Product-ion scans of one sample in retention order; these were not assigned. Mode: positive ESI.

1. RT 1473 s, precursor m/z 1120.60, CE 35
604.8195; 999
904.1262; 166

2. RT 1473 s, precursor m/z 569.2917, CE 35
226.0507; 105
373.1894; 716
374.2574; 135
422.2641; 93
470.2958; 999
471.3807; 397
542.2657; 40
551.3549; 75
552.4352; 61
561.0306; 53

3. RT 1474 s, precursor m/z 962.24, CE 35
415.3468; 999
727.3846; 494
837.2635; 737

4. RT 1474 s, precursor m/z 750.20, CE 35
301.9390; 213
387.1707; 138
539.4991; 178
606.4421; 216
613.9485; 231
627.3672; 175
658.5052; 343
660.5027; 151
685.7518; 526
716.5679; 167
728.6496; 662
729.7978; 999
731.7427; 256
732.8444; 432

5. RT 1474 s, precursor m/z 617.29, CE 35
243.0821; 315
338.4162; 161
356.1577; 637
375.1526; 104
398.3340; 76
406.4612; 84
454.3259; 74
465.2200; 142
471.2583; 999
565.3558; 45
583.5561; 111
600.0199; 64
600.6531; 66

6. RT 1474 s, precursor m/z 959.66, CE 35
479.6237; 999
733.0730; 411
875.0590; 832

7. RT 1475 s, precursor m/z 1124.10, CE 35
929.7057; 999

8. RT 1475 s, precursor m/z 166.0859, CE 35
119.9688; 999
148.9580; 99

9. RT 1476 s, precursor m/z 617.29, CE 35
203.1373; 135
243.1196; 345
356.3143; 604
357.1494; 182
375.3145; 717
454.4099; 199
471.3923; 999
484.1658; 190
485.8128; 125
582.2304; 234
586.0912; 125
599.1570; 254
600.3832; 919
602.2620; 151

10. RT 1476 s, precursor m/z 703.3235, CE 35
466.3848; 264
475.4924; 206
482.3599; 233
484.2777; 452
535.0844; 219
562.3856; 389
581.3205; 174
598.4236; 607
606.4693; 251
639.7893; 205
667.4427; 825
668.3397; 338
685.3254; 999
686.4309; 469

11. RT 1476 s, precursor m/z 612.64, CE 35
518.3611; 227
520.6937; 194
540.4661; 295
552.0122; 152
580.1011; 360
580.9418; 206
588.7945; 424
592.0608; 228
594.9277; 999
596.9668; 189
599.1619; 519
600.3219; 279
601.1669; 186
603.1600; 200

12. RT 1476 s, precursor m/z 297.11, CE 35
182.0027; 77
251.0866; 236
261.0893; 170
262.1413; 108
279.0492; 999

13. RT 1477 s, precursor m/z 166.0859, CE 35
119.9532; 999
148.8831; 101

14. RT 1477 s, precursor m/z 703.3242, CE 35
336.2866; 243
475.3312; 311
476.3163; 276
482.0422; 299
484.2195; 295
504.9797; 318
507.9811; 247
545.4767; 190
598.4186; 506
606.6286; 777
616.3882; 521
668.8840; 444
685.6060; 999
686.4435; 440

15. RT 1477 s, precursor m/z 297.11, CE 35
182.0496; 79
251.1311; 181
261.1096; 157
262.0448; 107
278.9957; 999

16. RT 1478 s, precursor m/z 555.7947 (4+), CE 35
547.5278; 582
657.7933; 328
669.4150; 218
692.5578; 194
698.4932; 999
713.2191; 267
779.3679; 227
1911.0226; 287
1945.6420; 286
1949.1047; 369
1951.3108; 180
1954.6954; 613
1957.8762; 298
1973.1086; 177

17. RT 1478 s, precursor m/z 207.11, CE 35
104.0155; 90
132.8704; 663
145.0615; 296
150.9939; 999
154.8732; 110
165.9124; 98
185.2003; 90
185.9440; 202
189.1187; 686

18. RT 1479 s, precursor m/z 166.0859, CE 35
119.9619; 999
148.9047; 93

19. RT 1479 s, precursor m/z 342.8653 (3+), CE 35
445.4439; 63
447.5813; 216
456.5518; 999
457.5095; 41

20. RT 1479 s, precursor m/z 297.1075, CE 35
182.0887; 95
251.1951; 244
261.0739; 163
262.1546; 137
279.0740; 999

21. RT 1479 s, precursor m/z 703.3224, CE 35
448.2477; 144
466.3574; 299
475.3857; 236
476.2654; 165
484.3455; 410
493.2834; 175
553.3656; 219
563.4144; 146
581.1170; 545
598.3341; 340
667.2102; 244
668.4628; 999
685.3453; 915
686.4041; 408

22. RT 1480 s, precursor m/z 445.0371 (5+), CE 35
434.7995; 310
438.2509; 652
1873.9999; 478
1888.6443; 136
1951.5686; 274
1965.4055; 413
1975.5081; 463
1976.8802; 144
1977.9603; 537
1981.6750; 266
1988.4176; 999
1989.2980; 167
1992.2845; 573
1993.7040; 209

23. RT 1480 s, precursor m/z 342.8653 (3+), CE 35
445.4461; 72
447.5901; 221
456.5335; 999

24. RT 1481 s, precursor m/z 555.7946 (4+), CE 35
547.3185; 153
698.1841; 166
698.9785; 86
1917.3156; 86
1932.5028; 398
1945.2653; 165
1946.7692; 99
1953.3644; 562
1964.1490; 241
1973.4255; 238
1976.3870; 999
1982.5592; 232
1985.1576; 362
1993.7766; 138

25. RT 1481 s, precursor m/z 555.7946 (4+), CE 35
547.4001; 226
698.4926; 271
1877.2537; 288
1906.5985; 210
1928.4598; 294
1940.7457; 176
1945.6356; 504
1965.2556; 187
1972.7743; 272
1980.3805; 156
1986.3983; 469
1992.0966; 220
1995.4919; 999
1996.3187; 182

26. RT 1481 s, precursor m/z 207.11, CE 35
88.9079; 205
96.9489; 53
101.0758; 71
106.8859; 44
116.0626; 75
132.8814; 719
145.0271; 237
151.0616; 999
160.8825; 113
165.0620; 49
165.9007; 52
189.0489; 357
191.9208; 64

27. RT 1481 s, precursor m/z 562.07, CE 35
347.2153; 308
456.0289; 697
470.9606; 178
490.5823; 550
513.4691; 220
523.4647; 246
543.3989; 287
544.1776; 460
545.8876; 580
547.1913; 320
549.7039; 999
550.7603; 590
552.9501; 530
556.2559; 171

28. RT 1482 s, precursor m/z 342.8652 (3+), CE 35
445.5674; 105
447.5870; 273
456.5127; 999

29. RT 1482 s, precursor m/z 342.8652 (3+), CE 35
387.8946; 53
445.4557; 141
447.5181; 351
456.4265; 999
457.0667; 536

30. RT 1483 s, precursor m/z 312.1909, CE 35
169.0311; 120
197.1182; 999
213.0757; 343
294.2995; 51

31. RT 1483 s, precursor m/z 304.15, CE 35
229.0431; 999
286.1617; 100

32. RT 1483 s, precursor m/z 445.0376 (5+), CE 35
434.8698; 243
438.1769; 999
511.4464; 171
524.4960; 158
1826.8715; 139
1961.2727; 221
1962.8387; 126
1963.6224; 156
1978.6194; 565
1980.3204; 434
1981.1498; 436
1988.1097; 165
1990.6433; 365
1999.3634; 148

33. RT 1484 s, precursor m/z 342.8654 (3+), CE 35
445.5640; 100
447.3327; 148
448.1214; 160
456.5883; 999

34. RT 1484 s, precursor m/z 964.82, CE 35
270.7143; 82
347.9130; 333
427.2060; 203
668.1796; 698
799.0950; 262
897.4617; 999
946.3723; 203

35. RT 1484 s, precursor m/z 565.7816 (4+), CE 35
522.5837; 213
526.9582; 680
640.6601; 436
659.6783; 999
696.5772; 264
702.3060; 625
1883.3855; 168
1934.9041; 169
1948.6737; 157
1949.5627; 116
1954.4594; 316
1973.8749; 125
1979.3632; 291
1983.7068; 174

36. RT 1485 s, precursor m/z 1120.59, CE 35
643.7913; 529
716.4950; 999
874.8395; 445

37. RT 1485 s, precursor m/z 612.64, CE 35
387.6210; 199
458.1271; 88
558.6521; 125
588.1211; 999

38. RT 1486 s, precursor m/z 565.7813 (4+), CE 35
522.5233; 390
527.0042; 999
640.7319; 543
659.6472; 992
696.3661; 198
697.0247; 175
702.3461; 756
1865.6970; 227
1942.2399; 173
1981.4542; 152
1986.2889; 151
1989.6017; 149
1996.5516; 516
1999.7986; 135

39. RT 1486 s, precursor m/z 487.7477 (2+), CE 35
187.1963; 107
215.0576; 93
380.7663; 58
457.4745; 78
458.3665; 55
460.7812; 65
469.6452; 198
476.1283; 99
478.9499; 243
479.5671; 71
572.4703; 49
646.3528; 71
760.4947; 999
761.5601; 153

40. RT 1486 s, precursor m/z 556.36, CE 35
373.8934; 142
491.7189; 178
506.7697; 326
512.0566; 152
514.1819; 318
517.5528; 125
520.5739; 340
521.4738; 135
523.8849; 153
529.5849; 248
535.2908; 171
543.4630; 182
547.1923; 999
547.8599; 136

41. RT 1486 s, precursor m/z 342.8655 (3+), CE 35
445.5276; 79
447.6010; 257
448.4362; 61
456.5458; 999
457.4664; 111

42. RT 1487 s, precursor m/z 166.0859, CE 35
120.1276; 158
120.9586; 999
149.9500; 128

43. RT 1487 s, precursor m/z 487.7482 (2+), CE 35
187.0777; 133
214.9410; 77
441.6889; 40
457.4929; 58
469.9218; 381
479.0403; 226
646.4764; 44
673.4025; 42
760.4785; 999
761.4352; 189

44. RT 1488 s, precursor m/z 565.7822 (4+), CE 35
522.6166; 504
526.8826; 967
640.6399; 667
659.4500; 999
660.0612; 533
696.5646; 657
702.3795; 932
1921.0289; 462
1932.2922; 794
1962.1389; 683
1971.8668; 624
1989.6906; 676
1996.4808; 719
1997.3741; 440

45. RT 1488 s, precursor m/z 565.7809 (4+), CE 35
527.0988; 42
1912.5873; 56
1924.8469; 95
1933.1456; 47
1975.4177; 44
1999.7152; 999

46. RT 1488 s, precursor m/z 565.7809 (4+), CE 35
522.4963; 223
527.1334; 691
640.7595; 558
659.7719; 594
702.2192; 340
1880.8586; 697
1903.6422; 191
1932.6423; 229
1976.5616; 175
1980.2552; 210
1983.6355; 488
1985.9349; 189
1994.2366; 192
1996.5458; 999

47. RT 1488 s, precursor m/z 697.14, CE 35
323.8244; 299
416.3945; 160
420.2261; 410
499.7012; 127
518.3692; 129
532.2879; 106
581.3094; 57
586.1931; 227
598.9509; 999
660.9408; 266
666.8246; 349
679.1094; 516
680.4929; 98
684.9694; 260

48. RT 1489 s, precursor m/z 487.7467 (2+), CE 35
187.1817; 122
215.0623; 140
329.2207; 61
457.3529; 48
469.6345; 190
470.4970; 67
478.7229; 233
479.4565; 129
614.9163; 63
760.4645; 999
761.4966; 261

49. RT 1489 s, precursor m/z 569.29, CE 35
275.9709; 66
373.2885; 826
375.7993; 103
422.2406; 185
439.8538; 112
457.2880; 41
470.4003; 999
503.9076; 124
515.9229; 184
551.0874; 168

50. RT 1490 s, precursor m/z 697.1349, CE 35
324.0267; 219
420.2319; 312
500.3168; 180
517.6763; 174
550.5536; 68
564.4363; 70
567.7059; 166
599.1343; 999
618.3189; 93
660.6204; 98
665.5814; 281
679.1679; 506
684.4554; 242
687.9086; 87

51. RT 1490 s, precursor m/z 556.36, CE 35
218.0851; 197
391.2208; 146
446.5258; 91
492.1055; 317
495.6964; 333
509.6044; 158
518.4549; 223
520.9887; 428
524.0110; 303
535.4444; 184
540.8878; 300
543.2393; 999
544.4905; 596
547.1302; 536

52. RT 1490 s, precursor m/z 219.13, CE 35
132.0141; 439
173.0969; 687
201.0047; 999

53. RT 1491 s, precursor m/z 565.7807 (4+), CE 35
527.1523; 592
640.7297; 394
659.6857; 681
702.4238; 543
1972.7499; 245
1978.1034; 426
1980.0465; 241
1980.9734; 177
1985.9304; 302
1988.1155; 232
1993.4504; 363
1995.1310; 629
1997.0104; 223
1999.9602; 999

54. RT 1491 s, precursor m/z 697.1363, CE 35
374.2596; 168
420.1997; 611
481.5168; 143
498.9705; 110
500.2383; 262
518.1146; 293
586.3183; 157
599.0773; 999
657.1551; 313
661.3481; 132
672.1755; 316
678.3038; 125
679.2557; 280
681.8282; 339

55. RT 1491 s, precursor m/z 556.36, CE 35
390.9520; 930
436.0052; 271
468.9529; 295
476.0182; 646
481.9815; 276
513.5443; 252
521.2797; 546
524.3041; 547
538.4286; 278
539.2858; 869
541.0497; 688
545.6782; 850
547.6931; 999
549.8704; 424

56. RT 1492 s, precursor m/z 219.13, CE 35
131.9623; 433
173.0633; 671
201.0212; 999

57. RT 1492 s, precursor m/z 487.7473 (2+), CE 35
187.1953; 103
215.0225; 138
380.8108; 48
457.3645; 55
469.7726; 114
470.4345; 94
478.9271; 339
479.7032; 46
628.2660; 41
646.3287; 49
760.4825; 999
761.5337; 312
762.5536; 47

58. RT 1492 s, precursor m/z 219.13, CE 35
132.0448; 436
173.1329; 801
201.0593; 999

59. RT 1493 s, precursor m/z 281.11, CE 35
119.9865; 999
136.0435; 87
182.0555; 388
235.1417; 41
263.0962; 170
264.1077; 101

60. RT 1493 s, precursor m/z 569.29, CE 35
301.2945; 51
373.1807; 692
409.4041; 74
422.2345; 224
432.3267; 45
442.1227; 52
470.3386; 999
526.1685; 79
538.6533; 52
540.4332; 107
544.7678; 125
551.1651; 94
552.5013; 86
559.9420; 110

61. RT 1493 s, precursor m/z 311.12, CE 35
293.2090; 999

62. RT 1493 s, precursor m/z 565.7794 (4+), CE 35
640.6534; 450
659.6788; 637
702.4471; 466
1911.1156; 999
1920.5380; 688
1933.6707; 402
1946.3876; 922
1952.3724; 522
1954.0795; 656
1971.6199; 309
1979.3049; 883
1984.1385; 481
1993.5782; 555
1999.2198; 639

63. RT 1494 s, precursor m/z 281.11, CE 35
119.9922; 999
136.0073; 57
182.1362; 194
234.9003; 54
263.0019; 190
264.0117; 97
271.7089; 171

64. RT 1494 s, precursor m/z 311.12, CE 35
293.2015; 999

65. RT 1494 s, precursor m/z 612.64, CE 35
367.8505; 108
446.8825; 486
482.0562; 502
498.4104; 422
502.6559; 333
514.3199; 126
568.3868; 209
576.3070; 160
586.5900; 481
593.4070; 178
594.3101; 174
595.4316; 187
601.0496; 999
601.7893; 141

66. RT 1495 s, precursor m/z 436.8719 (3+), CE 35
355.8015; 142
361.7901; 999
371.5000; 57
427.2176; 46
493.4472; 90
542.0006; 182
578.0833; 46

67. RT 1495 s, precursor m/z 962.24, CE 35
318.0787; 999
476.0676; 959
797.1950; 148

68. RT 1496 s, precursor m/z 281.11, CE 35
119.9852; 999
135.9324; 67
182.0090; 251
262.9634; 164
264.0501; 62

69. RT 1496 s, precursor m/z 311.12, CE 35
293.1006; 999

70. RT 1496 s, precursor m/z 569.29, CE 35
305.2590; 130
373.1583; 951
416.2878; 69
421.1672; 130
422.5063; 155
436.1792; 98
470.3600; 999
476.4894; 73
512.3998; 91
551.5914; 189
552.5287; 75
556.2378; 153
556.9096; 80
559.5726; 160

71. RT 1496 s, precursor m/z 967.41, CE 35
670.9686; 659
739.8609; 547
852.4944; 248
893.3854; 999
938.0942; 400

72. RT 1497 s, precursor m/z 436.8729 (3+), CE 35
355.9365; 89
361.7386; 999
363.4148; 119
418.0689; 43
426.9715; 105
476.1315; 50
493.4976; 160
541.8635; 121
542.5872; 80
577.5826; 83
602.1272; 49
654.3876; 55

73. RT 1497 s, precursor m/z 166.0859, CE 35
120.0502; 175
120.9465; 999
149.9711; 121

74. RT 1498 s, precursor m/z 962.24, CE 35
800.0789; 999

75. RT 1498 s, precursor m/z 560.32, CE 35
396.3129; 794
397.7029; 513
416.5133; 413
455.1298; 801
471.0517; 593
477.8499; 441
513.6776; 999
524.2277; 928
529.0058; 516
530.1730; 479
537.7712; 426
542.2359; 729
547.6088; 762
548.3318; 541

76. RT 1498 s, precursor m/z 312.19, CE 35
169.0747; 77
196.9955; 755
213.2084; 210
294.1336; 999
305.9615; 46

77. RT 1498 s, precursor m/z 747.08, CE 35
354.3588; 156
369.0080; 170
431.4591; 148
437.4005; 230
582.1716; 287
583.5566; 254
591.3583; 205
600.3342; 152
675.3780; 324
723.7426; 999
727.3058; 174
728.5661; 166
729.9643; 354
735.7947; 314

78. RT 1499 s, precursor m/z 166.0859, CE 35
119.9342; 999
148.9606; 103

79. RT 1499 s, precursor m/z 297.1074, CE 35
182.0729; 87
251.1119; 201
261.1523; 186
262.0553; 136
279.0090; 999

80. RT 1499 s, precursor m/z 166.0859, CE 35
120.3224; 212
120.9875; 999
150.0206; 135

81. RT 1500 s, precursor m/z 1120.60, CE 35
859.8708; 333
910.0015; 999
990.0994; 329
1021.9564; 587
1022.7864; 396

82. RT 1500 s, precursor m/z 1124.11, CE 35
324.8279; 999
992.0625; 603

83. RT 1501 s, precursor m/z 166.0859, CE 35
120.0002; 999
148.9833; 121

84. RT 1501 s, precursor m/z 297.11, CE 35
182.0158; 48
251.1125; 221
261.0357; 158
262.0013; 137
279.0246; 999

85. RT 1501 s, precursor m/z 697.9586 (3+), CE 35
789.1129; 278
1911.3295; 171
1942.9016; 159
1950.2003; 461
1954.1823; 334
1956.3104; 659
1957.6790; 799
1960.5579; 460
1975.6342; 322
1984.2377; 158
1988.2225; 190
1989.1139; 999
1997.3435; 200
1999.9539; 551

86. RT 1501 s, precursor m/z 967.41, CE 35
384.3503; 211
555.2747; 253
613.8340; 336
812.0717; 570
884.3371; 626
949.2124; 619
950.5803; 999

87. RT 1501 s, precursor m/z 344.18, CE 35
115.8539; 128
201.2147; 91
229.0735; 999
326.1956; 219
334.9928; 135

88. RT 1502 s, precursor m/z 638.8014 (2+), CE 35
380.5299; 261
423.4766; 284
533.6963; 848
570.9771; 359
579.3672; 266
580.0345; 289
621.1806; 517
630.1245; 730
847.7241; 273
885.4627; 429
952.6734; 999
1039.6133; 417
1056.7719; 787
1057.6409; 282

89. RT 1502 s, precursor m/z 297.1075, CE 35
182.0044; 86
251.1393; 201
261.0537; 163
262.1294; 119
279.0411; 999

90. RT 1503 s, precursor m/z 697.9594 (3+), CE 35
676.5373; 85
789.1546; 364
1619.7489; 142
1811.7028; 95
1951.8865; 248
1963.9335; 120
1966.0470; 193
1973.2894; 999
1983.4740; 736
1987.1198; 744
1991.3121; 78
1995.7582; 176
1998.5305; 215
1999.5797; 181

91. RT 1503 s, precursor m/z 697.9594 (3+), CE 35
789.1917; 47
1881.5431; 46
1912.0579; 43
1920.5040; 47
1936.1106; 106
1960.1183; 140
1960.9510; 999
1967.2560; 233
1985.5525; 112
1989.1715; 127
1995.2664; 92
1997.7343; 110

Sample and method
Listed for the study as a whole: food metagenome, blank sample
MS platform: LTQ-FT (Thermo Fisher Scientific)
Sample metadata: food: Pork hum; organism: food metagenome
Data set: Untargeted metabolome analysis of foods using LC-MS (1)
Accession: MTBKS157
